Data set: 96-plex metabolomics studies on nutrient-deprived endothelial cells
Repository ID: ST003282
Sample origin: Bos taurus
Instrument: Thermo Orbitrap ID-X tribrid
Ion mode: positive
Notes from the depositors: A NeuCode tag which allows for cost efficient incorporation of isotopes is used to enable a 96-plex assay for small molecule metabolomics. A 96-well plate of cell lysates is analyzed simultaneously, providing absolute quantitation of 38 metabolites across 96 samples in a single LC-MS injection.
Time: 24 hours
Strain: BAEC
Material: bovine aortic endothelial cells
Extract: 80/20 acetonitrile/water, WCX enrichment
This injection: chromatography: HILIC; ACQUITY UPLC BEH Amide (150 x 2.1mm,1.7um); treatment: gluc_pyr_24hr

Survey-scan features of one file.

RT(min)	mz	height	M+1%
8.79	295.288	1.2e5	-
8.81	217.228	7.7e5	-
8.81	214.210	6.4e5	12
8.81	215.219	6.1e5	-
8.81	210.211	6.0e5	-
8.81	215.257	4.3e5	-
8.81	210.228	4.0e5	-
8.81	213.244	3.7e5	-
8.81	211.247	3.4e5	-
8.81	212.235	3.4e5	-
8.81	212.237	3.2e5	-
8.81	214.272	3.0e5	-
8.81	212.257	2.5e5	-
8.81	208.216	2.4e5	-
8.81	216.279	2.1e5	-
8.81	210.238	1.9e5	-
8.81	212.254	1.8e5	-
8.81	216.287	1.6e5	-
8.81	210.244	1.5e5	-
8.81	214.266	1.4e5	-
8.81	212.265	1.4e5	-
8.81	214.269	1.2e5	-
8.81	211.250	1.2e5	-
8.81	301.390	2.0e5	-
8.82	214.219	2.6e5	-
8.82	213.257	2.4e5	-
8.82	215.224	2.4e5	-
8.82	210.226	2.1e5	-
8.82	215.278	1.7e5	-
8.82	213.272	1.6e5	-
8.82	212.262	1.5e5	-
8.82	211.238	1.5e5	-
8.82	213.263	1.5e5	-
8.82	210.231	1.4e5	-
8.82	211.259	1.2e5	-
8.82	216.285	1.2e5	-
8.82	302.385	5.2e5	-
8.82	298.271	3.9e5	-
8.82	300.283	3.4e5	-
8.82	296.347	1.9e5	-
8.82	293.218	1.1e5	-
8.84	212.116	1.1e6	-
8.84	214.251	3.4e5	-
8.84	210.217	2.6e5	-
8.84	210.250	2.0e5	-
8.84	215.210	1.2e5	-
8.84	216.231	1.1e5	-
8.84	296.292	1.6e5	-
8.84	298.258	1.6e5	22
8.84	298.278	1.6e5	-
8.86	216.227	2.2e5	-
8.86	215.280	1.4e5	-
8.86	208.218	1.2e5	-
8.86	215.271	1.2e5	-
8.86	298.371	5.4e5	-
8.86	299.375	5.0e5	-
8.86	295.343	3.8e5	-
8.86	294.340	2.5e5	-
8.86	296.359	2.2e5	-
8.88	217.237	6.2e5	-
8.88	211.229	5.5e5	-
8.88	215.262	5.3e5	-
8.88	302.295	6.7e5	-
8.88	296.261	1.6e5	-
8.88	294.276	1.3e5	-
8.88	298.340	1.3e5	-
8.88	295.258	1.2e5	-
8.88	302.293	1.1e5	-
8.89	217.228	6.6e5	-
8.89	217.234	1.7e5	-
8.89	302.385	5.8e5	-
8.89	300.384	3.3e5	-
8.89	296.248	2.0e5	-
8.89	301.295	1.9e5	-
8.89	292.226	1.9e5	-
8.89	296.328	1.5e5	-
8.89	293.272	1.3e5	-
8.89	297.331	1.2e5	-
8.91	212.116	1.1e6	-
8.91	217.275	1.1e5	-
8.91	299.277	4.8e5	-
8.91	300.244	3.6e5	-
8.91	300.242	3.2e5	-
8.91	298.357	3.0e5	-
8.91	295.351	2.7e5	25
8.91	293.330	2.1e5	-
8.91	299.274	1.7e5	-
8.91	302.263	1.4e5	-
8.91	296.319	1.1e5	-
8.93	216.267	6.7e5	10
8.93	208.220	4.2e5	-
8.93	212.193	3.1e5	-
8.93	209.232	3.1e5	-
8.93	213.199	2.8e5	-
8.93	212.240	1.9e5	-
8.93	301.298	1.1e6	15
8.93	301.248	4.9e5	-
8.93	299.238	4.2e5	-
8.93	302.254	4.1e5	-
8.93	302.257	3.8e5	-
8.93	301.251	3.3e5	-
8.93	293.300	1.2e5	-
8.95	214.237	6.2e5	-
8.95	211.187	5.5e5	-
8.95	299.282	4.6e5	-
8.95	299.283	3.1e5	-
8.98	208.226	1.1e6	-
8.98	210.233	5.4e5	-
8.98	216.252	4.3e5	-
8.98	210.180	3.0e5	-
8.98	207.199	2.9e5	-
8.98	210.239	1.8e5	-
8.98	302.384	4.9e5	-
8.98	292.333	2.5e5	-
9.00	207.211	1.1e6	-
9.00	210.230	6.6e5	-
9.00	207.193	4.7e5	-
9.00	208.212	4.1e5	-
9.00	211.242	3.9e5	-
9.00	298.362	2.4e5	-
9.01	212.233	8.9e5	-
9.01	212.251	8.6e5	-
9.01	217.255	3.0e5	-
9.01	207.217	2.9e5	-
9.01	212.221	2.8e5	-
9.01	298.273	7.8e5	-
9.01	295.343	3.3e5	-
9.01	295.351	2.5e5	-
9.01	294.339	2.4e5	-
9.01	296.359	1.6e5	-
9.03	209.230	3.9e5	-
9.03	298.334	1.1e5	-
9.05	214.243	3.4e5	-
9.07	207.179	1.6e5	-
9.07	217.174	1.5e5	-
9.07	294.340	2.0e5	-
9.07	301.390	1.8e5	-
9.07	301.298	1.8e5	-
9.08	211.245	5.1e5	-
9.08	216.223	5.0e5	-
9.08	295.258	4.2e5	-
9.08	293.330	2.2e5	-
9.08	299.284	1.2e5	-
9.10	214.237	2.3e5	-
9.10	298.276	9.2e5	-
9.10	296.245	6.0e5	-
9.10	295.344	2.1e5	-
9.12	211.237	3.5e5	-
9.12	217.272	1.6e5	-
9.12	292.333	1.9e5	-
9.14	216.141	9.7e5	11
9.14	296.245	1.1e6	12
9.14	296.261	1.1e6	-
9.14	296.264	9.4e5	-
9.14	297.270	6.1e5	-
9.14	300.385	2.2e5	-
9.14	295.242	2.0e5	-
9.15	216.268	3.2e5	-
9.15	214.209	1.9e5	-
9.15	208.237	1.6e5	-
9.15	216.269	1.4e5	-
9.15	295.239	3.5e5	-
9.15	298.362	2.0e5	-
9.15	299.283	1.5e5	-
9.17	215.263	5.2e5	-
9.17	213.249	1.1e5	-
9.17	293.336	2.6e5	-
9.17	295.344	2.0e5	-
9.19	215.249	8.3e5	-
9.19	208.213	5.2e5	-
9.19	296.246	6.3e5	9
9.19	300.291	3.0e5	-
9.19	293.330	2.5e5	-
9.21	208.222	4.1e5	-
9.21	215.254	2.6e5	-
9.21	215.265	1.3e5	-
9.21	213.120	1.3e5	-
9.21	300.386	1.2e5	-
9.22	212.235	9.0e5	-
9.22	216.272	1.2e5	-
9.22	211.255	1.2e5	-
9.22	301.352	1.8e5	-
9.24	217.237	3.2e5	-
9.24	300.273	1.3e5	-
9.24	292.333	1.3e5	-
9.26	213.243	1.1e5	-
9.26	295.351	1.9e5	-
9.26	295.343	1.5e5	-
9.26	298.357	1.2e5	-
9.28	213.269	4.9e5	-
9.28	301.273	1.7e5	-
9.28	302.358	1.1e5	-
9.29	296.248	1.8e5	32
9.31	214.253	3.7e5	-
9.31	214.278	2.0e5	-
9.31	293.336	2.0e5	-
9.31	295.293	1.4e5	-
9.31	294.334	1.1e5	-
9.34	212.238	6.4e5	-
9.34	293.330	2.5e5	-
